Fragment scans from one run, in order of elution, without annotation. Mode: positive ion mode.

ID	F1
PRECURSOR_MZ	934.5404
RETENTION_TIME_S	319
934.541,100 / 282.181,12 / 374.206,12 / 655.383,5 / 395.266,4 / 289.156,4 / 283.184,2 / 375.210,2
197.130,2 / 346.210,2

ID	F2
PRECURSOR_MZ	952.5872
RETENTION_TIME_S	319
374.206,100 / 655.380,63 / 282.181,59 / 395.264,44 / 480.317,42 / 853.517,35 / 656.383,24 / 768.465,23
289.154,23 / 375.210,23

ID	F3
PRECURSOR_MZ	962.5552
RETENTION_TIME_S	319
802.448,100 / 803.448,49 / 413.215,26 / 837.484,25 / 878.510,19 / 752.430,17 / 341.181,17 / 804.451,16
454.265,14 / 838.481,13

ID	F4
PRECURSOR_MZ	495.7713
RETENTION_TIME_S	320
495.768,100 / 333.170,30 / 432.237,15 / 389.708,15 / 403.217,14 / 282.183,14 / 309.175,11 / 304.149,10
390.210,9 / 486.763,8

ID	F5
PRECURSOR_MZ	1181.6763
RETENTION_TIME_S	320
427.232,100 / 512.283,47 / 428.236,28 / 668.374,26 / 342.180,23 / 583.323,21 / 755.444,20 / 671.354,15
513.286,14 / 511.321,13

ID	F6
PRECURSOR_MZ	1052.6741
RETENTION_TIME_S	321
467.285,100 / 382.233,51 / 765.449,44 / 680.396,40 / 581.328,34 / 468.287,22 / 766.456,21 / 822.473,21
283.166,20 / 681.400,16

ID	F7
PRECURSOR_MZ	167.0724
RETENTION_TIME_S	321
121.033,100 / 95.055,48 / 149.061,10 / 122.037,10 / 111.049,9 / 96.057,4 / 112.053,3

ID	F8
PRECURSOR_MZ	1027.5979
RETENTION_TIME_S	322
1027.603,100 / 445.208,12 / 413.215,8 / 282.180,6 / 360.154,5 / 740.402,5 / 429.250,5 / 296.198,4
514.299,4 / 409.282,3

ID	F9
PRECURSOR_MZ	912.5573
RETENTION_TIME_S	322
184.075,100 / 282.180,54 / 374.205,39 / 367.234,28 / 346.176,25 / 437.191,22 / 740.437,16 / 395.264,14
283.183,13 / 655.381,12

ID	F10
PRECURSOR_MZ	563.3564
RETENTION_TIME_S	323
265.179,100 / 263.163,74 / 151.078,43 / 169.088,38 / 281.173,35 / 245.154,27 / 149.063,26 / 165.057,17
266.183,17 / 141.057,16

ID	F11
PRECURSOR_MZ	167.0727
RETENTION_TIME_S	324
123.048,100 / 121.033,80 / 95.055,36 / 151.078,23 / 149.062,10 / 111.049,9 / 96.059,5 / 124.052,5
122.038,4 / 95.093,4

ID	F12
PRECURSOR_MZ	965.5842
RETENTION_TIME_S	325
413.218,100 / 328.165,48 / 381.248,41 / 282.181,39 / 466.301,33 / 414.220,26 / 159.094,19 / 694.393,18
440.249,17 / 878.516,15

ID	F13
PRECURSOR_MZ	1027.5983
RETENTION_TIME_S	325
1027.597,100 / 170.193,3 / 575.428,2 / 439.289,2 / 557.414,1 / 652.405,1 / 1025.678,1 / 1024.685,1
453.312,1 / 666.414,1

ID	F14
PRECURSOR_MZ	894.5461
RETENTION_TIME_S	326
413.217,100 / 328.165,64 / 482.333,57 / 282.182,44 / 159.094,28 / 414.220,24 / 395.266,18 / 483.337,16
329.168,13 / 694.392,12

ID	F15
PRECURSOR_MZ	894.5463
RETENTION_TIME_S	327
413.217,100 / 328.165,67 / 482.332,53 / 282.181,49 / 159.094,34 / 414.220,26 / 395.265,19 / 197.130,14
483.336,14 / 329.168,12

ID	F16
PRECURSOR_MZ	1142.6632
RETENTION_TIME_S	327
388.221,100 / 512.286,69 / 427.233,33 / 583.323,31 / 632.345,31 / 668.377,30 / 389.225,24 / 485.275,23
899.502,20 / 511.323,19

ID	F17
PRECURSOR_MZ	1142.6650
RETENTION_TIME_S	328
388.222,100 / 512.286,65 / 427.233,32 / 583.325,29 / 632.344,27 / 668.377,26 / 389.224,24 / 513.291,21
485.275,21 / 899.503,17

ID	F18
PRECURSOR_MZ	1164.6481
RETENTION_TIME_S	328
1164.649,100 / 282.180,2 / 575.425,1 / 597.405,1 / 627.361,1 / 599.311,1 / 622.034,1 / 507.362,1
425.279,1 / 723.463,1

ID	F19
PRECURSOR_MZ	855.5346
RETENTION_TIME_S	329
374.207,100 / 282.181,91 / 289.154,48 / 482.333,46 / 197.130,28 / 375.210,23 / 395.265,23 / 120.085,20
283.184,17 / 655.381,15

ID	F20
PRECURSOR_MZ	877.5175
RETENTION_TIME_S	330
877.518,100 / 318.300,26 / 184.075,11 / 368.254,8 / 319.306,6 / 453.304,6 / 265.180,5 / 269.187,4
504.313,4 / 282.280,3

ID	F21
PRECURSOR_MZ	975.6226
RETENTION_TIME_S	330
413.217,100 / 975.623,49 / 395.263,39 / 282.181,39 / 328.167,33 / 480.318,33 / 694.395,28 / 892.535,19
440.252,19 / 318.299,16

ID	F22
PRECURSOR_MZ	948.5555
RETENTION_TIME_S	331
948.556,100 / 318.299,4 / 282.182,3 / 341.184,2 / 256.130,1 / 374.209,1 / 769.487,1 / 368.254,1
453.310,1 / 567.348,1

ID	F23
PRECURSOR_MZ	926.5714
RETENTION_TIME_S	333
374.207,100 / 282.182,69 / 381.247,56 / 289.154,29 / 655.381,27 / 466.301,26 / 296.195,18 / 839.503,18
375.210,18 / 184.075,15

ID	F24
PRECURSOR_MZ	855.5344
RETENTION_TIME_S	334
374.207,100 / 282.181,89 / 289.155,50 / 482.333,47 / 197.129,26 / 375.210,24 / 120.086,21 / 395.267,20
283.186,19 / 655.379,16

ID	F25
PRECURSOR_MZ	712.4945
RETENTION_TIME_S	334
269.187,100 / 340.221,85 / 425.273,56 / 184.075,40 / 212.166,36 / 482.298,35 / 256.128,20 / 341.226,19
341.183,19 / 270.189,16

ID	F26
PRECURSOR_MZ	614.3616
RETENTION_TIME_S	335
303.170,100 / 120.085,76 / 583.320,71 / 268.166,67 / 427.231,57 / 512.286,50 / 339.202,42 / 388.221,35
245.129,32 / 424.254,29

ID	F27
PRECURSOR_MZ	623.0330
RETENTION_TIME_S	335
623.032,100 / 540.006,91 / 477.990,38 / 558.017,32 / 475.994,21 / 393.970,20 / 455.988,20 / 413.975,14
415.972,12 / 541.007,11

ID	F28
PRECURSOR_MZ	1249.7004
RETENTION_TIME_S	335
1249.699,100 / 609.386,3 / 726.516,3 / 497.312,3 / 1247.748,2 / 439.287,2 / 440.301,2 / 634.271,2
496.316,2 / 516.267,2

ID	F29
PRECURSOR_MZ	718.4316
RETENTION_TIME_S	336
300.193,100 / 355.197,72 / 440.251,55 / 270.146,40 / 197.131,34 / 653.363,20 / 169.137,20 / 301.195,16
441.253,14 / 199.110,14

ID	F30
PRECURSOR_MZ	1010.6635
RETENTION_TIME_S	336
439.292,100 / 737.458,68 / 652.405,67 / 553.335,65 / 354.239,56 / 453.307,34 / 738.462,27 / 515.264,26
440.294,25 / 794.480,25

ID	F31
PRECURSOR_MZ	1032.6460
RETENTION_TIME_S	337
1032.646,100 / 1015.654,5 / 1016.656,3 / 453.310,2 / 524.804,2 / 667.420,2 / 666.421,1 / 1030.669,1
1017.655,1 / 1030.625,1

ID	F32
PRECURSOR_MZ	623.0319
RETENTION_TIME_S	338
623.032,100 / 540.006,88 / 477.988,36 / 558.016,32 / 475.992,18 / 393.969,16 / 455.987,15 / 415.972,12
413.976,12 / 331.951,10

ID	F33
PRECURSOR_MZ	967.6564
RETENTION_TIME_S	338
453.305,100 / 368.252,69 / 567.348,42 / 666.418,37 / 737.454,33 / 454.309,25 / 269.186,23 / 340.259,16
510.327,15 / 963.573,15

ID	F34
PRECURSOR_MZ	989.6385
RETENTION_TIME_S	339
989.641,100 / 453.306,62 / 368.254,42 / 666.420,31 / 567.351,29 / 765.486,17 / 269.186,13 / 510.328,11
454.306,10 / 413.216,10

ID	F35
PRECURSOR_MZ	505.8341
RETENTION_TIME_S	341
269.186,100 / 212.166,66 / 271.141,26 / 328.162,22 / 184.171,21 / 368.254,20 / 340.223,19 / 118.127,19
270.190,15 / 356.193,15

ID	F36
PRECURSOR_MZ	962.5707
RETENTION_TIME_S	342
962.570,100 / 355.195,13 / 440.250,10 / 282.180,6 / 453.308,6 / 270.145,6 / 653.367,6 / 769.483,6
738.415,5 / 368.254,4

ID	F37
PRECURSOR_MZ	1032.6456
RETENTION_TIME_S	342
1032.648,100 / 1015.652,13 / 453.307,11 / 1016.657,7 / 567.349,5 / 1030.666,5 / 666.420,4 / 751.475,4
1029.674,4 / 368.253,4

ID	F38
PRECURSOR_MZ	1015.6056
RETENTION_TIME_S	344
453.306,100 / 724.443,80 / 368.254,59 / 425.274,56 / 639.392,56 / 666.418,55 / 638.386,49 / 454.311,46
567.351,46 / 781.467,43

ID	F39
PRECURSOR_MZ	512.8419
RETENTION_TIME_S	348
354.237,100 / 255.170,75 / 198.150,73 / 326.242,69 / 299.171,64 / 356.192,60 / 269.186,52 / 118.127,50
129.106,46 / 271.140,42

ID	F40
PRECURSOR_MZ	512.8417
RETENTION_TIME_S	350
269.185,100 / 212.165,90 / 368.252,38 / 184.171,28 / 118.127,27 / 342.177,25 / 340.257,23 / 285.155,23
214.120,19 / 314.182,18

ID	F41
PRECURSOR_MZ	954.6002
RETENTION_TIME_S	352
374.206,100 / 296.197,68 / 669.397,54 / 409.280,41 / 494.333,26 / 289.155,25 / 375.209,22 / 670.400,21
867.534,19 / 355.196,16

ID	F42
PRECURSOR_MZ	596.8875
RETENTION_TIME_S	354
269.186,100 / 368.254,81 / 212.165,57 / 340.259,36 / 299.171,33 / 453.306,31 / 229.191,19 / 512.282,19
214.120,18 / 369.257,17

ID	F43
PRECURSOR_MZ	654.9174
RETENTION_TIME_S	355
269.186,100 / 340.223,57 / 368.253,51 / 212.165,43 / 299.170,39 / 425.277,28 / 340.256,27 / 453.306,25
356.192,25 / 469.274,21

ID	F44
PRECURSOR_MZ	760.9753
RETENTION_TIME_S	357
355.197,100 / 468.280,39 / 282.182,38 / 650.387,34 / 270.146,33 / 753.451,25 / 537.304,23 / 651.389,22
555.313,18 / 356.203,16

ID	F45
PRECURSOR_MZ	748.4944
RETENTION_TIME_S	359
748.494,100 / 184.076,24 / 368.255,9 / 269.189,8 / 453.304,5 / 313.273,4 / 212.165,4 / 340.264,3
299.175,3 / 730.482,3

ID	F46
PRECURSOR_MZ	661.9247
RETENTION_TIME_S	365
354.238,100 / 439.290,64 / 326.243,42 / 299.171,30 / 469.276,23 / 255.171,22 / 355.241,21 / 553.334,20
356.192,19 / 440.293,18

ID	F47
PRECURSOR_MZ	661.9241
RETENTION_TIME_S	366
354.238,100 / 439.291,69 / 269.186,68 / 368.253,53 / 299.171,44 / 326.243,41 / 469.275,41 / 212.166,37
356.192,31 / 553.334,27

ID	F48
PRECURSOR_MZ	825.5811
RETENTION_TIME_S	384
340.223,100 / 453.305,67 / 538.359,40 / 269.186,32 / 595.380,26 / 341.226,21 / 454.310,17 / 539.362,13
212.166,9 / 596.386,8

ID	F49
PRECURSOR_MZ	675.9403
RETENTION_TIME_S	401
382.268,100 / 283.201,91 / 467.321,71 / 226.181,53 / 354.274,33 / 299.171,30 / 469.276,24 / 383.272,23
198.187,22 / 597.335,21

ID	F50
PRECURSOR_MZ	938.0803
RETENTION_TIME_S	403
768.497,100 / 769.491,74 / 837.484,41 / 752.433,39 / 454.265,31 / 667.378,31 / 341.181,30 / 770.496,26
282.181,21 / 838.489,20

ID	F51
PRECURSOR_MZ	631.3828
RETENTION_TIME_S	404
256.130,100 / 282.182,90 / 341.182,72 / 185.094,48 / 270.145,40 / 197.130,37 / 355.197,36 / 412.256,34
327.202,27 / 395.264,25

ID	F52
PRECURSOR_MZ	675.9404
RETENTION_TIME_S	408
283.202,100 / 382.270,86 / 368.254,77 / 226.181,63 / 269.186,60 / 467.322,58 / 453.307,48 / 299.171,44
354.274,32 / 340.259,27

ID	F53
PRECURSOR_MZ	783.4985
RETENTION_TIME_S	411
282.181,100 / 184.075,97 / 783.498,66 / 395.261,32 / 197.130,31 / 413.250,28 / 524.310,19 / 599.376,19
169.135,18 / 283.185,16

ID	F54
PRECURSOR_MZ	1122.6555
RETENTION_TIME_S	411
837.482,100 / 752.428,97 / 667.378,80 / 454.265,70 / 341.182,56 / 753.435,41 / 440.250,39 / 838.486,39
738.415,33 / 668.383,30

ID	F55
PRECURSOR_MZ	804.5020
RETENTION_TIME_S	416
595.471,100 / 184.075,66 / 596.474,39 / 352.152,38 / 180.139,38 / 489.355,34 / 335.257,32 / 611.469,26
392.181,25 / 317.247,24

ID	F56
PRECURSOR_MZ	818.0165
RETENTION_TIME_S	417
453.305,100 / 368.253,78 / 751.470,56 / 184.075,40 / 666.416,39 / 597.334,31 / 586.391,31 / 567.347,31
454.309,30 / 469.275,28

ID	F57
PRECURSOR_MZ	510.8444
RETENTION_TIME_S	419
269.185,100 / 212.164,66 / 270.215,47 / 368.251,30 / 184.170,22 / 299.173,20 / 270.189,16 / 356.190,15
213.197,15 / 340.255,14

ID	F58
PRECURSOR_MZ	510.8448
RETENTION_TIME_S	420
508.579,100 / 269.185,78 / 133.090,74 / 212.167,65 / 340.262,41 / 327.204,29 / 177.120,26 / 270.216,24
356.195,22 / 184.174,20

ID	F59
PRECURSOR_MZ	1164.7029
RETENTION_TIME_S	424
766.444,100 / 355.197,70 / 681.392,65 / 468.280,54 / 767.449,48 / 879.530,27 / 682.396,26 / 596.339,19
768.449,18 / 270.146,17

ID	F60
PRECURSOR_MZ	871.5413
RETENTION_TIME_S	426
871.541,100 / 499.288,17 / 581.366,14 / 395.240,13 / 685.414,8 / 767.494,6 / 313.163,5 / 500.290,5
582.370,4 / 396.242,3

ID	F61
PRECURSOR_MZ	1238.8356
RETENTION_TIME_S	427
765.489,100 / 467.321,86 / 680.435,67 / 935.596,57 / 766.491,44 / 581.365,43 / 822.511,41 / 936.599,30
382.269,26 / 823.513,21

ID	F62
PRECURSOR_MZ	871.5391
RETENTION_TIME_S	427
871.544,100 / 499.284,22 / 184.074,21 / 581.366,18 / 395.241,15 / 685.414,11 / 313.162,10 / 209.115,8
582.369,8 / 500.292,7

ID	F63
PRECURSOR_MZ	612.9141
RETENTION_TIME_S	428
269.186,100 / 368.253,79 / 212.166,64 / 568.380,44 / 340.259,39 / 453.306,32 / 270.217,31 / 299.171,26
184.171,21 / 469.277,18

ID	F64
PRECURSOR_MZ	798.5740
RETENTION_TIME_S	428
236.150,100 / 746.557,98 / 486.341,93 / 678.457,66 / 747.562,53 / 470.346,49 / 730.561,48 / 512.356,46
402.247,46 / 762.549,44

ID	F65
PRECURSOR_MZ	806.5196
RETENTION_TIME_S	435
184.075,100 / 772.576,15 / 597.489,14 / 756.579,14 / 496.364,10 / 491.374,7 / 512.358,7 / 236.150,7
598.495,6 / 180.140,6

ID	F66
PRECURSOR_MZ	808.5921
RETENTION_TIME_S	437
184.076,100 / 772.576,84 / 496.365,67 / 756.580,54 / 773.578,39 / 512.360,33 / 589.485,33 / 236.150,29
757.581,28 / 481.293,26

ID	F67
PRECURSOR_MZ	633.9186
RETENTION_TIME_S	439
368.253,100 / 269.186,95 / 212.166,52 / 453.306,51 / 340.259,40 / 568.381,35 / 469.276,24 / 356.193,24
299.172,22 / 369.257,22

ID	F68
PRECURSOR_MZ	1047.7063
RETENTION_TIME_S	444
1047.706,100 / 815.543,3 / 184.075,2 / 816.539,2 / 467.322,2 / 355.198,1 / 765.478,1 / 440.253,1
382.268,1 / 680.434,1

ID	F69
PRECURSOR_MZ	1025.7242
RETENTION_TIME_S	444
439.291,100 / 340.224,89 / 524.344,81 / 581.367,62 / 694.448,29 / 440.295,27 / 525.347,25 / 582.371,19
269.187,19 / 341.227,17

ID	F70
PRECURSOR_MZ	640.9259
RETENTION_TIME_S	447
283.201,100 / 382.271,69 / 226.180,58 / 467.320,35 / 545.378,34 / 299.169,34 / 198.187,31 / 441.282,22
356.191,22 / 383.274,20

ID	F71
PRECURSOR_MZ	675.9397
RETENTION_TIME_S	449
368.254,100 / 269.187,80 / 453.306,65 / 184.076,59 / 212.167,41 / 340.259,38 / 469.279,33 / 299.170,29
454.312,25 / 581.366,24

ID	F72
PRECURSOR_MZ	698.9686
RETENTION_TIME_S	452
368.256,100 / 269.187,82 / 659.287,60 / 453.308,54 / 212.166,43 / 184.074,41 / 554.367,39 / 697.450,36
340.259,32 / 455.261,31

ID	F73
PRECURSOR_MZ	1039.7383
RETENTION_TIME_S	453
453.306,100 / 538.359,89 / 340.222,83 / 595.380,72 / 708.467,33 / 454.308,28 / 596.384,26 / 539.363,26
341.225,16 / 269.186,15

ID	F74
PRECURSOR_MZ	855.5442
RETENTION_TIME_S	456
853.530,100 / 855.541,39 / 481.276,30 / 395.241,24 / 581.364,22 / 184.075,13 / 667.402,12 / 295.153,9
482.282,8 / 582.368,8

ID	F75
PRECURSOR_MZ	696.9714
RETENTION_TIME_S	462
368.252,100 / 269.186,60 / 568.380,51 / 453.307,47 / 212.166,41 / 340.256,35 / 270.218,31 / 569.383,20
469.274,20 / 369.253,19

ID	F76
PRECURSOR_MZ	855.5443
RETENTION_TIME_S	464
855.544,100 / 483.290,18 / 395.238,14 / 581.364,13 / 669.417,9 / 297.166,6 / 484.295,5 / 582.369,4
670.421,3 / 396.241,3

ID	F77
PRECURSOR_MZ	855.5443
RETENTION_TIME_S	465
855.546,100 / 483.292,24 / 395.241,17 / 581.366,15 / 669.420,11 / 297.167,6 / 484.293,6 / 582.370,5
396.243,4 / 670.424,4

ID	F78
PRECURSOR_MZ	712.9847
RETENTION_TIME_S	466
382.267,100 / 283.199,84 / 467.320,75 / 226.180,67 / 568.379,59 / 198.185,36 / 354.272,30 / 469.275,27
383.271,24 / 270.216,21

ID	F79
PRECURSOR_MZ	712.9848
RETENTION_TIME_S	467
382.269,100 / 283.201,100 / 226.180,76 / 467.322,72 / 568.382,57 / 198.187,39 / 354.275,31 / 383.272,29
270.217,27 / 469.274,25

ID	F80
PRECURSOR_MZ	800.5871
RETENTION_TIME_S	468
474.379,100 / 184.076,85 / 748.575,64 / 732.578,61 / 749.579,53 / 236.151,43 / 628.479,42 / 475.381,28
733.580,28 / 750.583,21

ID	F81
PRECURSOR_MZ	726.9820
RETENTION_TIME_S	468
368.254,100 / 453.307,73 / 269.187,59 / 184.076,37 / 568.381,35 / 212.166,32 / 340.259,32 / 589.557,23
369.257,21 / 454.310,19

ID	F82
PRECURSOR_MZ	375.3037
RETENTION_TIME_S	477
249.163,100 / 250.170,97 / 375.303,97 / 235.149,69 / 251.178,62 / 209.133,49 / 223.148,40 / 195.118,29
157.104,27 / 234.142,22

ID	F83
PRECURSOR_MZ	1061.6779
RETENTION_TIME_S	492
1061.679,100 / 773.443,33 / 933.556,33 / 901.573,17 / 934.560,16 / 613.336,16 / 573.486,15 / 627.346,14
902.567,13 / 788.464,10

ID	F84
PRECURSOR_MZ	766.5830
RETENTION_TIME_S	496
732.577,100 / 748.571,90 / 472.361,77 / 236.150,57 / 733.581,52 / 750.586,45 / 749.576,44 / 664.477,35
474.377,33 / 512.357,26

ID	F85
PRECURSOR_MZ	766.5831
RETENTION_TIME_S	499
472.362,100 / 732.576,93 / 748.572,91 / 236.150,66 / 750.585,62 / 474.377,49 / 418.331,45 / 749.575,44
733.580,44 / 512.356,31

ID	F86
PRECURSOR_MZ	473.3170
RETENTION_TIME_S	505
361.192,100 / 305.130,58 / 249.068,28 / 362.195,22 / 417.252,13 / 306.134,11 / 418.258,4 / 250.071,3

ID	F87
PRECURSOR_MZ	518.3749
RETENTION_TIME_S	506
361.193,100 / 417.254,31 / 305.130,26 / 362.196,21 / 473.317,11 / 418.258,9 / 249.067,6 / 474.323,3
306.131,3

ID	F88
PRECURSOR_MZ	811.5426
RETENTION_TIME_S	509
184.075,100 / 368.252,26 / 453.306,26 / 666.415,15 / 270.218,11 / 454.309,9 / 269.186,8 / 751.474,8
567.354,6 / 340.258,6

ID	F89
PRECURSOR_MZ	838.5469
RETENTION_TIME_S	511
467.321,100 / 382.268,97 / 283.201,57 / 226.181,42 / 528.844,41 / 468.326,32 / 529.345,27 / 354.273,26
383.272,24 / 765.488,18

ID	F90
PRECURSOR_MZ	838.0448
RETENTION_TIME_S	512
467.323,100 / 382.269,98 / 368.253,86 / 453.309,76 / 283.202,60 / 226.181,43 / 269.186,36 / 184.075,36
468.322,33 / 340.395,33

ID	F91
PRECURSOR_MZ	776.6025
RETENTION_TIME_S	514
758.594,100 / 184.075,84 / 759.597,56 / 575.503,39 / 601.519,33 / 496.362,31 / 498.378,29 / 602.523,15
576.510,14 / 467.370,14

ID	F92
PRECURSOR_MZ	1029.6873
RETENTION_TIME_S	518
941.598,100 / 1029.687,72 / 942.599,61 / 853.504,34 / 781.488,32 / 629.367,19 / 854.508,19 / 795.498,17
943.603,17 / 669.392,16

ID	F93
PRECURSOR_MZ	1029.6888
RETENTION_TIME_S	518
1029.687,100 / 941.601,94 / 942.602,55 / 669.398,31 / 781.488,28 / 629.372,25 / 795.500,24 / 853.510,21
643.384,19 / 923.584,17

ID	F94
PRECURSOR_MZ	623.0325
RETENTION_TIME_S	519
312.325,100 / 623.032,65 / 540.004,63 / 477.988,24 / 558.015,22 / 313.329,21 / 475.993,14 / 620.707,14
393.970,12 / 455.986,11

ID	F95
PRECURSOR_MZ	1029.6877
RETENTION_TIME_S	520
1029.689,100 / 941.597,59 / 813.477,38 / 942.605,34 / 901.569,31 / 629.368,30 / 741.457,26 / 755.473,20
814.483,19 / 335.218,19

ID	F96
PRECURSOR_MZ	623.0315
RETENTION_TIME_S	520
540.006,100 / 623.032,98 / 477.990,38 / 558.016,30 / 620.706,22 / 475.994,21 / 393.972,19 / 455.988,19
415.973,16 / 413.976,15

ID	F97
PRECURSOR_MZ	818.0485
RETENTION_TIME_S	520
184.075,100 / 467.320,15 / 382.267,14 / 185.078,7 / 283.202,7 / 268.225,4 / 453.308,4 / 270.218,4
765.491,4 / 505.352,4

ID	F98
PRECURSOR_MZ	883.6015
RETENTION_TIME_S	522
453.306,100 / 368.254,77 / 568.380,34 / 751.473,26 / 454.310,25 / 270.219,21 / 269.186,21 / 369.257,20
340.258,19 / 666.420,19

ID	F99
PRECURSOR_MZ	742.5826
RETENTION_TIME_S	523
474.377,100 / 708.578,85 / 724.573,83 / 236.150,44 / 725.577,39 / 640.479,38 / 709.581,38 / 475.381,25
742.584,24 / 486.341,22

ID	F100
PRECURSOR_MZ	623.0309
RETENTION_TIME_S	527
540.006,100 / 623.031,97 / 477.989,40 / 620.706,39 / 558.015,35 / 475.994,24 / 455.988,19 / 393.971,18
413.978,15 / 541.007,15

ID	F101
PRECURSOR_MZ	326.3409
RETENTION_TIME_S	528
326.340,100 / 324.323,3 / 284.330,2 / 172.106,2 / 256.257,2 / 137.071,2 / 128.143,2 / 123.121,2
146.022,1 / 193.007,1

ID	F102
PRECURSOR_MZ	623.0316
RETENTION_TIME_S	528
623.033,100 / 540.006,94 / 477.991,39 / 620.706,36 / 558.017,32 / 393.969,21 / 475.992,20 / 455.986,17
413.975,13 / 415.972,12

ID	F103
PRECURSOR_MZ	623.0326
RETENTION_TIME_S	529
623.032,100 / 540.006,89 / 477.989,34 / 620.708,31 / 558.017,27 / 393.971,20 / 455.987,18 / 475.993,18
413.975,13 / 415.970,12

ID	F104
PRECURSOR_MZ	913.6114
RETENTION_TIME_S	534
453.307,100 / 368.255,62 / 751.473,31 / 454.309,29 / 568.382,24 / 666.419,20 / 212.166,18 / 269.187,16
567.349,15 / 270.217,14

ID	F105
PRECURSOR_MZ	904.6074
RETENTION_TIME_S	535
453.306,100 / 368.254,65 / 751.472,48 / 666.419,34 / 567.351,32 / 270.217,28 / 454.310,28 / 752.474,24
286.237,21 / 269.185,19

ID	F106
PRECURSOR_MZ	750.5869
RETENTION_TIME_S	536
750.590,100 / 734.597,99 / 474.380,94 / 236.148,29 / 735.595,27 / 475.383,25 / 732.586,22 / 512.358,17
496.363,15 / 606.557,13

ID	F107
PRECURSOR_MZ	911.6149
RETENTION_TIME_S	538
467.322,100 / 382.269,64 / 765.487,47 / 680.436,33 / 468.323,33 / 270.219,32 / 581.366,24 / 766.493,23
283.203,21 / 226.181,21

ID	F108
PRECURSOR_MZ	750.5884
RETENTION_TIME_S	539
734.596,100 / 474.376,72 / 750.586,51 / 735.597,37 / 236.150,21 / 496.364,18 / 354.408,17 / 475.382,17
456.369,10 / 512.355,9

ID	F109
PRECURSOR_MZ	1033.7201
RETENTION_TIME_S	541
1033.725,100 / 903.578,40 / 589.335,36 / 743.473,25 / 873.625,24 / 904.595,21 / 453.308,20 / 1030.677,18
405.229,17 / 389.231,16

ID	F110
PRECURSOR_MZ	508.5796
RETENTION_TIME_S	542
508.579,100 / 356.386,12 / 357.389,3 / 256.301,3 / 284.328,2 / 338.382,1 / 257.309,1 / 506.571,1
285.333,1 / 300.318,1

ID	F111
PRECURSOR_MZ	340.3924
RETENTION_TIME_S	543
340.393,100 / 338.341,29 / 320.327,4 / 270.278,2 / 100.082,2 / 110.102,2 / 321.329,2 / 95.092,1
282.321,1 / 96.088,1

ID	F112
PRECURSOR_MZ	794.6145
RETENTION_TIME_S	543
184.075,100 / 776.601,45 / 760.608,44 / 236.150,33 / 777.610,25 / 761.617,24 / 512.359,23 / 498.378,23
500.390,23 / 664.475,20

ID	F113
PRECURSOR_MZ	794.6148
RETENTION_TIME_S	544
184.076,100 / 776.605,51 / 760.610,47 / 236.150,35 / 512.356,27 / 500.391,26 / 761.612,23 / 777.604,22
664.479,20 / 498.380,17

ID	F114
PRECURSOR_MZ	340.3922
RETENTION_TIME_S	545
340.392,100 / 338.339,22 / 320.330,3 / 96.093,1 / 110.105,1 / 255.776,1 / 284.310,1 / 300.296,1
321.330,1 / 97.106,1

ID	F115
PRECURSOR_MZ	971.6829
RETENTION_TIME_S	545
883.593,100 / 971.679,97 / 757.484,66 / 669.396,61 / 884.601,55 / 781.491,49 / 717.459,47 / 557.342,43
629.369,42 / 335.219,41

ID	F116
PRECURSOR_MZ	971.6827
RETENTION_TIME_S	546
883.591,100 / 971.684,98 / 629.370,77 / 755.477,70 / 669.398,66 / 843.554,59 / 884.598,56 / 445.255,55
757.484,48 / 405.228,47

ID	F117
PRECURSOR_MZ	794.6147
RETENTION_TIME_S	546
184.076,100 / 776.604,59 / 760.612,48 / 236.151,41 / 500.396,40 / 777.607,32 / 512.358,31 / 664.480,24
498.377,23 / 761.613,19

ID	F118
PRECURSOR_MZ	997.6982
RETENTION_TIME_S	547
821.521,100 / 909.607,99 / 822.517,52 / 910.612,50 / 453.305,50 / 368.254,49 / 891.598,43 / 997.693,42
335.219,38 / 757.483,32

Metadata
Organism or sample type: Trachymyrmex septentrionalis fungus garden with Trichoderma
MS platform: impact
Material: fungus garden
Extract: dichloromethane-methanol 2:1
Data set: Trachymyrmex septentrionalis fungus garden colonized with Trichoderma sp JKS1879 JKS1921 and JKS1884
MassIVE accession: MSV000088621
